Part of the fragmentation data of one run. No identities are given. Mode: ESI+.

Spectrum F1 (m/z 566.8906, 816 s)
312.2778|2% 313.2707|1% 314.3227|20% 315.2996|12% 316.3121|100% 317.3735|7% 318.2897|2% 327.1392|1% 340.2863|33% 341.3068|14% 342.3042|96% 357.2278|1% 387.2229|12% 387.7532|4% 388.2132|5% 388.7055|1% 389.2151|2% 547.3275|1% 548.4344|7% 549.4957|3% 550.5223|4% 551.3367|3%

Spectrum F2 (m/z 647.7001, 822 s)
197.0067|6% 347.1558|5% 385.2294|6% 396.3545|6% 397.2814|5% 411.3560|5% 413.2903|7% 423.3707|5% 437.3381|12% 438.2391|6% 439.3709|7% 441.2761|24% 442.3447|8% 452.4317|8% 463.3230|5% 465.3979|4% 494.4409|5% 547.4485|6% 548.4304|5% 561.3982|6% 590.3889|5% 591.3386|21% 617.5860|5% 629.5134|100% 630.5187|81% 631.5632|31% 632.5267|7% 645.5111|11%

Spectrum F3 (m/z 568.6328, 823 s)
314.2771|2% 316.3390|47% 317.3046|57% 318.2787|10% 319.2577|7% 340.3645|2% 342.3071|100% 343.3060|30% 344.3215|4% 550.4030|1%

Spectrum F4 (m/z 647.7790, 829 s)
235.0338|9% 273.0814|5% 291.0777|13% 329.1541|15% 347.1492|12% 385.2323|28% 386.2446|7% 395.3346|9% 396.3424|13% 397.3813|4% 398.3809|5% 403.2624|4% 423.2752|6% 425.2295|4% 441.2802|100% 442.3015|29% 443.2776|3% 451.3546|4% 479.2573|7% 535.3831|4% 591.3669|50% 592.3305|19% 628.4752|6% 629.4904|23% 630.5612|25% 631.4372|11% 632.5126|4% 645.4625|22%

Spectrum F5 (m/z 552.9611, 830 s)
282.2873|9% 283.3037|2% 296.2733|100% 297.2908|23% 298.3223|2% 300.2575|19% 301.2797|3% 516.5970|1% 534.5148|8% 535.4948|4% 536.5065|1%

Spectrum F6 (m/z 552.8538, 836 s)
265.2723|2% 282.3151|8% 296.3083|100% 297.3272|21% 298.2977|5% 300.2540|17% 301.2663|2% 302.3277|2% 311.2707|2% 316.3762|1% 328.3407|1% 473.2105|1% 491.3020|1% 534.5147|6% 535.3968|5% 536.2589|2% 537.4625|2%

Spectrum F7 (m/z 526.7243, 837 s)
270.2577|100% 271.2752|18% 280.1878|1% 282.2689|9% 283.1630|3% 284.1941|2% 298.0349|2% 300.2489|20% 301.1802|4% 318.2763|3% 319.3151|2% 327.1639|3% 354.8969|2% 397.9008|2% 415.2681|2% 454.4439|4% 466.0397|2% 480.1104|2% 485.1827|3% 486.3635|2% 490.5082|6% 491.5458|2% 507.3459|4% 508.4351|12% 509.4539|3% 510.4689|6% 517.6589|2% 523.8051|2%

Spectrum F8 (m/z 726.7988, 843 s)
474.5174|18% 475.4984|6% 476.4520|100% 477.4219|37% 478.4086|7%

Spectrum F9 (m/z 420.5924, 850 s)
188.1114|15% 198.0910|13% 199.0318|30% 200.0213|10% 211.0101|31% 212.0609|36% 213.0556|39% 214.0717|14% 226.0520|100% 227.0873|28% 240.0660|9% 253.0884|8% 254.1499|15% 255.0830|8% 266.1105|11% 267.1205|35% 268.1133|15% 278.1296|9% 282.0760|16% 296.1226|22% 308.1738|10% 310.1281|16% 322.2001|13% 324.1916|13% 336.2062|21% 338.1464|8% 350.1905|14% 364.1158|8%

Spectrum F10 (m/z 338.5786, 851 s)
123.1229|6% 135.1522|9% 137.1688|3% 139.1259|3% 149.1257|14% 151.1502|3% 163.1672|9% 177.1843|8% 181.1410|4% 184.1095|5% 191.1707|5% 193.1350|3% 205.2150|4% 209.1457|4% 212.1732|4% 219.2040|5% 226.2198|5% 237.2578|4% 240.2711|4% 247.1757|4% 251.2650|4% 254.2536|7% 268.2916|6% 303.3094|92% 304.2857|31% 321.2926|100% 322.3079|29% 323.2263|3%

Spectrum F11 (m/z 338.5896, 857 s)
111.1420|5% 125.1506|6% 135.1267|7% 142.1346|5% 149.1445|12% 151.1598|3% 163.1853|11% 167.1903|3% 170.2068|3% 177.1980|5% 181.1934|4% 191.2098|4% 198.1636|3% 205.2042|5% 219.1773|5% 223.2538|3% 226.2200|5% 233.2348|3% 240.2196|6% 247.2277|5% 254.2140|6% 265.2457|4% 268.2624|5% 282.2801|4% 303.3218|90% 304.3287|22% 321.3096|100% 322.2791|20%

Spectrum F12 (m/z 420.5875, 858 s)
171.0813|10% 173.0895|14% 188.0583|18% 199.0374|20% 200.0925|14% 211.0530|26% 212.0361|37% 213.0330|32% 214.0502|19% 226.0323|100% 227.0580|13% 252.0257|7% 254.0756|10% 266.1467|9% 267.1128|36% 268.1550|13% 269.1305|7% 280.1284|13% 282.1158|9% 294.1573|9% 308.1522|10% 310.2006|18% 322.1166|10% 323.2235|8% 324.1523|12% 336.1959|12% 338.1807|10% 350.2540|7%

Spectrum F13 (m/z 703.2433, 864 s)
450.4116|3% 452.4597|100% 453.4305|26% 454.4658|9% 476.4059|2% 478.4305|33% 480.4479|1%

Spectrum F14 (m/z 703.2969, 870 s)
223.0760|2% 355.0383|3% 371.0304|1% 429.0134|7% 430.0721|3% 431.0542|2% 445.0998|5% 450.4963|5% 451.5278|2% 452.4531|46% 453.4741|12% 454.4423|8% 476.4626|100% 477.4174|43% 478.4376|28% 625.3418|1% 665.8686|1% 666.4412|2%

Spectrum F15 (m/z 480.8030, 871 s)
174.1281|10% 202.0979|10% 242.1863|8% 244.1782|7% 286.2694|11% 298.2206|8% 300.2666|100% 301.2874|23% 302.2991|11% 312.2936|26% 313.2654|10% 314.2902|39% 315.2352|8% 326.2829|41% 327.2641|7% 328.3192|24% 329.3195|13% 340.3021|24% 341.3893|9% 342.3571|22% 354.3649|21% 368.2780|10% 370.2814|9% 382.3045|20% 396.3915|19% 424.3836|12% 438.4274|10% 464.3745|17%

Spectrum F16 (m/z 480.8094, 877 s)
147.0990|10% 160.1873|14% 286.2714|11% 298.2463|39% 299.2781|18% 300.2349|10% 302.2842|42% 303.2360|10% 312.2564|16% 314.2858|100% 315.2576|27% 326.3007|27% 328.2738|56% 329.3749|16% 340.2482|20% 342.3047|50% 354.2925|14% 356.3050|24% 368.3581|37% 370.3284|20% 382.3882|29% 384.3629|18% 396.3388|29% 397.2947|14% 398.4308|13% 410.3325|10% 412.3639|13% 424.3274|13%

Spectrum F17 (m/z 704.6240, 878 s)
452.4393|100% 453.4548|37% 454.4582|86% 455.4403|21% 476.4958|7% 477.4223|3% 478.4680|4% 480.4960|13% 481.3203|1%

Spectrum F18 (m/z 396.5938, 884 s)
175.0698|14% 199.0754|73% 200.0764|10% 212.0544|100% 213.0560|25% 223.1200|4% 224.0599|10% 226.0771|24% 238.1123|9% 240.0600|5% 241.0834|10% 254.0952|25% 255.1114|11% 268.1086|47% 269.1366|8% 282.1191|12% 296.1443|13% 310.1711|13% 311.1187|5% 324.2059|21% 325.2117|6% 338.1575|31% 339.1757|6% 352.2094|10% 353.2057|6% 364.2195|16% 365.2198|6% 381.2357|13%

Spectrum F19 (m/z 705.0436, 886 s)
452.4319|26% 453.3723|5% 453.5274|2% 454.4709|12% 455.4803|6% 456.3551|1% 478.4751|100% 479.4357|38% 480.4948|10% 560.2408|1% 703.1068|3% 703.4214|1%

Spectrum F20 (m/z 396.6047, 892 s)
175.0421|19% 199.0513|63% 200.0313|14% 212.0584|100% 213.0575|21% 214.0840|4% 224.1202|11% 226.0530|23% 238.1375|8% 241.0983|12% 254.0618|15% 255.0977|8% 268.1177|32% 269.0809|9% 282.1016|12% 296.1747|6% 297.0477|4% 310.1711|16% 324.1768|17% 338.2121|31% 339.1635|8% 352.2050|16% 353.1477|4% 364.2340|22% 366.2268|5% 377.4004|5% 380.2584|7% 381.2358|10%

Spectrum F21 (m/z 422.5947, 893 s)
171.0887|10% 188.1028|27% 198.0534|27% 199.0287|36% 211.0162|18% 212.0378|79% 213.0341|62% 214.0525|27% 226.0725|100% 226.9921|11% 238.1188|10% 240.1344|9% 266.0820|15% 267.0914|39% 268.0699|30% 281.1942|8% 294.1252|8% 296.1640|9% 310.1591|16% 324.1483|11% 336.1242|8% 338.2128|14% 350.1612|12% 354.2304|11% 364.1626|9% 366.2372|14% 390.2627|13% 404.2924|16%

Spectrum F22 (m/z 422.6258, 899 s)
130.1039|4% 172.0958|13% 173.0630|2% 174.0880|3% 188.1007|3% 198.1127|4% 199.0552|7% 200.0698|100% 201.0733|10% 211.0349|5% 212.0379|14% 213.0103|6% 214.0831|2% 226.0775|21% 227.1009|2% 239.0704|2% 254.0745|2% 255.0248|2% 267.0610|4% 268.0610|4% 282.1374|2% 310.1290|3% 324.1404|2% 338.1530|3% 340.2094|2% 366.1999|2% 390.2430|2% 404.2625|3%

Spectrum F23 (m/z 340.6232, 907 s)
100.0584|10% 111.0806|30% 116.1468|83% 121.1459|27% 123.1014|9% 125.1596|18% 128.1685|11% 130.1635|35% 135.1356|36% 137.0892|11% 144.1462|30% 149.0589|15% 158.1821|21% 163.1724|9% 172.1490|23% 186.1695|47% 200.1966|30% 214.1915|73% 228.2350|72% 242.2793|75% 243.2935|14% 256.2736|100% 270.2785|66% 271.3204|24% 284.3373|39% 285.2930|26% 298.3396|32% 322.2797|17%

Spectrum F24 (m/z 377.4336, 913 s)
155.0825|5% 183.1118|7% 185.1437|6% 195.1517|7% 197.1041|7% 199.1237|8% 209.1323|7% 211.1342|5% 213.1768|7% 223.1677|4% 227.1737|11% 237.1535|5% 241.1863|5% 251.1437|39% 252.1736|7% 253.1854|23% 265.1448|5% 269.2453|11% 279.2330|8% 283.1977|17% 293.1890|100% 294.1895|22% 297.2216|16% 307.1977|23% 308.2151|6% 311.2601|5% 321.2213|6% 335.2387|5%

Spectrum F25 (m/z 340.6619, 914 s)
102.1069|51% 103.1154|12% 109.0190|13% 137.1155|13% 144.1744|17% 155.1178|74% 158.1807|55% 163.0753|23% 172.2033|28% 186.1425|53% 187.1779|13% 190.9281|20% 197.1468|29% 200.1984|79% 203.1154|16% 214.2544|32% 228.2210|50% 242.2078|39% 256.3208|100% 257.3029|13% 270.2971|98% 271.1776|21% 284.3344|65% 285.0219|13% 321.2901|30% 338.1786|13%

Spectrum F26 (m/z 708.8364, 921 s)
551.2502|3% 606.4370|1% 607.3313|21% 608.3732|9% 609.2913|1% 663.4101|100% 664.3438|50% 665.2490|5% 665.3531|1%

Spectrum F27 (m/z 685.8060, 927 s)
355.2616|6% 358.8347|26% 360.1784|100% 402.0796|8% 420.1464|33% 429.0205|14% 429.7402|21% 438.1468|20% 497.2719|52% 505.1783|34% 564.3044|23% 590.2715|44% 599.2912|4% 640.3958|76% 667.3345|89% 668.4470|30% 674.1072|24%

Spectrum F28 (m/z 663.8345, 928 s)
381.2762|1% 495.2862|9% 496.2256|3% 497.2103|3% 551.2725|59% 552.2465|26% 553.2882|6% 607.2990|100% 608.3041|37% 609.2545|8% 611.1154|2% 662.3204|1%

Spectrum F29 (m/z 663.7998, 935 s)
435.2594|1% 495.2624|15% 496.2956|6% 549.3141|1% 551.2875|67% 551.8728|2% 552.2722|25% 553.3231|4% 607.3239|100% 608.2854|45% 609.2907|7% 646.3640|1% 647.4026|1% 661.5159|2% 662.2586|2%

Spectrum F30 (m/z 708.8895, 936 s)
482.6744|1% 607.3317|28% 608.3196|11% 609.2885|3% 662.9520|2% 663.4041|100% 663.9993|2% 664.3517|55% 665.1053|2% 665.3777|6% 706.9199|1%

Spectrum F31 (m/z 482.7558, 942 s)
146.0667|10% 160.1470|10% 174.1446|8% 202.1467|10% 272.1990|9% 286.2095|9% 287.2360|7% 288.2467|10% 300.2700|100% 301.2805|42% 302.2696|20% 303.3723|12% 314.3041|82% 315.3152|24% 316.3860|10% 328.2977|56% 329.3597|22% 330.2575|8% 340.3583|11% 342.3386|38% 343.3404|11% 356.2919|23% 370.3720|16% 384.2960|20% 398.3975|17% 412.3819|11% 466.3116|10% 466.5355|11%

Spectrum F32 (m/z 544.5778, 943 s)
164.1752|6% 165.0580|6% 171.0102|6% 218.1721|4% 243.1791|5% 250.2780|30% 251.2831|6% 259.1715|4% 272.1757|7% 276.2168|10% 277.2014|71% 278.2847|19% 290.2854|5% 291.3194|5% 294.2198|35% 295.2140|56% 296.1827|10% 358.3553|42% 359.2745|10% 360.4065|5% 372.4497|31% 373.3609|8% 374.3679|16% 375.4317|10% 510.3447|6% 524.2841|7% 526.4299|100% 527.4601|41%

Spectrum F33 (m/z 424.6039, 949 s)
175.0780|13% 199.0572|64% 199.9648|6% 200.1514|6% 212.0300|100% 213.0831|17% 224.1113|6% 226.0464|26% 238.0661|7% 240.0367|11% 254.0950|21% 255.0782|11% 268.1074|33% 269.0846|8% 282.1002|10% 296.1594|9% 310.1525|24% 311.1264|8% 324.1939|21% 325.1470|7% 338.1642|14% 352.2625|17% 366.2262|37% 367.1977|10% 380.2255|20% 392.2770|14% 408.2888|6% 409.2425|12%

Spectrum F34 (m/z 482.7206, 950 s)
160.1448|28% 188.1990|13% 244.2184|13% 283.1846|14% 286.2987|14% 300.2561|100% 301.2483|35% 302.3359|19% 304.2633|35% 314.2717|95% 315.2362|20% 316.3170|45% 328.3126|74% 329.2982|40% 330.3014|17% 331.3461|14% 342.3535|84% 343.2462|13% 344.3834|14% 355.1761|30% 356.3403|51% 370.3836|33% 384.3353|28% 398.4543|21% 412.4026|16% 426.3779|26% 440.4787|12% 465.3299|12%

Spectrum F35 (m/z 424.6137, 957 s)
175.0143|13% 195.0875|5% 199.0627|51% 200.0381|11% 212.0458|100% 213.0577|23% 224.1191|9% 226.0519|18% 238.1029|9% 241.0538|5% 254.0961|22% 255.0695|10% 268.0726|29% 269.1310|7% 282.1301|10% 296.1418|9% 310.1673|18% 324.1652|18% 325.1735|7% 338.2102|15% 339.1862|7% 352.1731|11% 353.2258|6% 366.1789|26% 367.2675|7% 380.2263|11% 392.2754|14% 409.2703|8%

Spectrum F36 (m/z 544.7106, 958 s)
165.0417|4% 190.1151|5% 203.1260|4% 226.1046|5% 250.2407|15% 264.2687|9% 277.2360|21% 278.1784|6% 288.2532|4% 294.2390|30% 295.2386|27% 296.2399|8% 358.3772|28% 372.3899|11% 374.3381|11% 402.2982|6% 406.2713|5% 420.3515|39% 421.3450|13% 434.4245|6% 460.3325|12% 461.3707|6% 509.4756|6% 524.4332|6% 525.5233|8% 526.4556|100% 527.4316|46% 528.4307|12%

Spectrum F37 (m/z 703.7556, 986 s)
263.0276|31% 273.0845|5% 285.1489|13% 419.1738|100% 420.1147|23% 420.2606|12% 435.2512|8% 440.2095|9% 452.3692|10% 455.6792|5% 474.0532|5% 475.3033|6% 494.5571|5% 503.2584|12% 525.3457|13% 569.2753|95% 569.4457|10% 570.3382|47% 571.2955|12% 655.6158|17% 658.5018|11% 659.5170|6% 660.6494|6% 684.3890|6% 685.2150|10% 685.4739|18% 692.9284|7% 701.5579|14%

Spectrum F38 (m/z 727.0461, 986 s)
277.0698|1% 393.2007|1% 411.2211|2% 413.3096|3% 414.3207|1% 543.3121|2% 545.3406|2% 546.3127|1% 547.2921|4% 548.3483|1% 561.3163|7% 562.1909|2% 563.1470|1% 629.1783|1% 663.3436|8% 664.4279|4% 681.4001|100% 681.9658|3% 682.3755|44% 683.3896|14% 707.5577|1% 713.5226|2% 715.3350|1% 716.6470|1%

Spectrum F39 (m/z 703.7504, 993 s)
263.1426|9% 393.8657|7% 419.1687|39% 420.1619|12% 454.3558|8% 465.1469|8% 503.3042|9% 526.2317|7% 537.8342|7% 569.3543|52% 570.3867|25% 616.2859|9% 628.4011|7% 640.4474|10% 641.6296|10% 657.4041|7% 659.5498|8% 671.0191|9% 683.4254|23% 683.6510|7% 684.4825|67% 685.4571|38% 686.4485|22% 694.0026|8% 696.8970|8% 701.4442|100% 701.7772|27% 702.1022|51%

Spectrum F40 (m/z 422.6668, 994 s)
134.1282|30% 135.1156|2% 148.1083|13% 162.1712|1% 176.1151|1% 195.0778|2% 210.0802|1% 296.2037|5% 297.1806|1% 309.1248|1% 322.1989|10% 323.2374|4% 336.2741|100% 337.2635|36% 338.2384|5% 350.2492|8% 351.2790|8% 352.2009|2% 364.2722|2% 365.2381|2% 377.1570|2% 378.3407|2%

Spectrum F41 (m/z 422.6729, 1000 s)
120.0983|1% 134.1117|8% 148.1411|9% 162.1524|2% 195.1163|1% 296.2646|3% 322.2322|6% 323.2059|3% 336.2598|100% 337.2581|30% 338.2785|5% 350.2859|15% 351.2714|6% 352.3571|1% 364.2730|3% 365.2182|1% 378.2714|1%

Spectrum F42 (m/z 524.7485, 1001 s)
183.1273|2% 197.1218|2% 201.1517|1% 237.1158|1% 239.2147|8% 240.1679|2% 241.1693|1% 250.2382|5% 251.1792|1% 255.1190|1% 257.1932|30% 258.2216|5% 272.1850|4% 273.1856|1% 274.1973|4% 283.2126|2% 327.1774|4% 329.0543|2% 478.4697|3% 480.3831|1% 488.4013|4% 490.3800|1% 496.3610|2% 497.4881|1% 505.4239|1% 506.4254|100% 507.4041|42% 508.4350|9%

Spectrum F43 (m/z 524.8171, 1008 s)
197.1225|3% 213.1315|4% 217.0898|3% 239.1561|4% 250.2468|3% 256.1594|5% 257.1220|17% 258.2150|4% 272.1419|8% 274.1377|7% 282.2547|3% 283.1804|10% 284.2165|5% 298.1616|3% 320.2293|3% 327.1697|16% 329.0443|8% 346.2877|19% 478.4210|3% 480.3055|5% 488.4800|5% 494.4513|3% 497.4822|19% 498.3867|3% 505.3147|5% 506.4396|100% 507.4284|41% 508.4689|18%

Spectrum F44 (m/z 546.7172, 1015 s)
164.1949|14% 165.1070|12% 171.9290|5% 252.2634|64% 259.1488|6% 276.1768|9% 277.2084|59% 278.2383|8% 287.1780|7% 294.2450|32% 295.2234|46% 296.1749|7% 322.2563|7% 360.3363|44% 361.2753|12% 374.3824|29% 376.3343|13% 377.4087|6% 400.3483|8% 408.4819|5% 462.3170|11% 501.5862|5% 502.3602|8% 510.4527|8% 511.4182|21% 528.4664|100% 529.4645|52% 530.4332|29%

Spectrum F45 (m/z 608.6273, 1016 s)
250.1418|54% 282.1346|29% 298.0400|62% 321.1897|34% 339.2257|62% 340.1049|27% 354.9647|65% 358.1518|60% 362.1475|35% 367.2094|30% 382.2332|44% 404.2406|27% 409.2393|43% 464.9597|35% 466.5545|29% 478.1471|37% 495.3279|66% 496.3276|84% 497.1236|27% 507.2991|38% 516.4283|44% 550.2294|66% 551.2693|47% 571.4203|30% 589.6088|51% 590.4453|100% 591.3356|34% 592.4500|41%

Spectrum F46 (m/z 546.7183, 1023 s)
165.2147|7% 252.2376|21% 274.2604|4% 276.1711|5% 277.1769|25% 294.2607|21% 295.2704|19% 296.1596|6% 360.4000|32% 361.3718|12% 374.3675|24% 375.4129|10% 376.4226|5% 377.2684|4% 388.4200|4% 404.4590|14% 422.4169|43% 423.4859|9% 462.4099|14% 502.2972|7% 503.3627|6% 511.3716|7% 515.3713|4% 518.3734|6% 527.4377|6% 528.4453|100% 529.4715|56% 530.4597|20%

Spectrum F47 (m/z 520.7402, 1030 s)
175.1454|8% 226.2440|84% 227.1447|16% 276.2505|11% 277.2115|41% 278.2697|7% 294.1983|37% 295.1923|27% 333.3767|7% 334.3458|57% 335.4048|13% 348.3679|35% 349.3920|12% 350.3110|13% 383.4304|8% 396.2901|10% 420.3751|10% 436.4017|7% 474.3304|25% 476.4029|9% 478.3370|11% 485.3534|14% 486.4648|9% 501.4171|21% 502.4608|100% 503.4827|31% 504.3065|8% 504.5260|7%

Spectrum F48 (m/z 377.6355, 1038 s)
155.1261|6% 171.1625|5% 183.1098|12% 185.1686|7% 197.1217|6% 199.1602|5% 209.1496|6% 211.1607|5% 213.1773|10% 223.1898|6% 225.1180|5% 227.1813|9% 237.1569|5% 241.2511|5% 251.1477|37% 252.1684|10% 253.1611|22% 254.2448|5% 269.2349|11% 279.2109|8% 283.2081|17% 293.1998|100% 294.1680|24% 297.2438|17% 307.2029|20% 308.1689|5% 311.2526|4% 335.3039|5%

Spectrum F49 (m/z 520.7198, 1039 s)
226.2473|44% 255.1975|12% 265.2321|10% 266.2037|9% 270.2249|19% 294.2527|33% 295.2272|14% 325.1760|8% 330.7684|9% 339.1061|8% 348.2325|9% 364.2881|10% 378.3137|20% 379.3011|9% 396.3851|60% 397.3969|15% 418.2697|9% 436.3681|23% 460.2349|8% 474.2782|100% 475.3051|10% 475.4771|9% 478.3288|20% 484.3647|9% 501.3943|40% 502.4818|99% 503.3717|35% 504.4070|38%

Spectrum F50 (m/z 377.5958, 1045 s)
183.1115|12% 185.1983|5% 195.0838|6% 197.2257|5% 199.1358|5% 209.0654|6% 213.1774|7% 223.1901|5% 225.2131|5% 227.1645|11% 237.0452|6% 239.1611|4% 241.1472|6% 251.1528|44% 252.1880|11% 253.1976|26% 269.1896|10% 279.1601|9% 281.2583|5% 283.2296|23% 293.2097|100% 294.2025|18% 295.1332|5% 297.2246|10% 307.1771|19% 311.2377|6% 321.1793|5% 335.2512|10%

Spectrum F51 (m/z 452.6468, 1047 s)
143.0904|36% 185.1537|51% 186.1155|21% 199.0444|33% 202.2073|19% 203.1076|21% 212.0343|100% 226.0676|21% 239.1211|61% 244.2775|49% 258.1959|48% 268.0865|32% 304.2397|21% 310.2302|31% 313.3104|27% 340.2545|19% 394.3248|24% 396.2961|31% 407.2508|33% 408.2769|21% 409.3139|38% 410.3795|79% 411.3741|37% 420.3156|19% 429.1067|32% 433.3972|21% 434.8546|20% 435.2050|25%

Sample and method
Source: Fungi
Mass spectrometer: amaZon X
Preparation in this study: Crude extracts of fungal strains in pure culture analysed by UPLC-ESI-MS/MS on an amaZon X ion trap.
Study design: Crude extracts of many fungal strains isolated from plant root endosphere were profiled by UPLC-ESI-MS/MS for chemotaxonomy. Each run is a different strain in pure culture.
Method: UPLC-ESI-MS/MS, amaZon X
Setting: root endosphere isolate
Material: crude extract of pure fungal culture
Title: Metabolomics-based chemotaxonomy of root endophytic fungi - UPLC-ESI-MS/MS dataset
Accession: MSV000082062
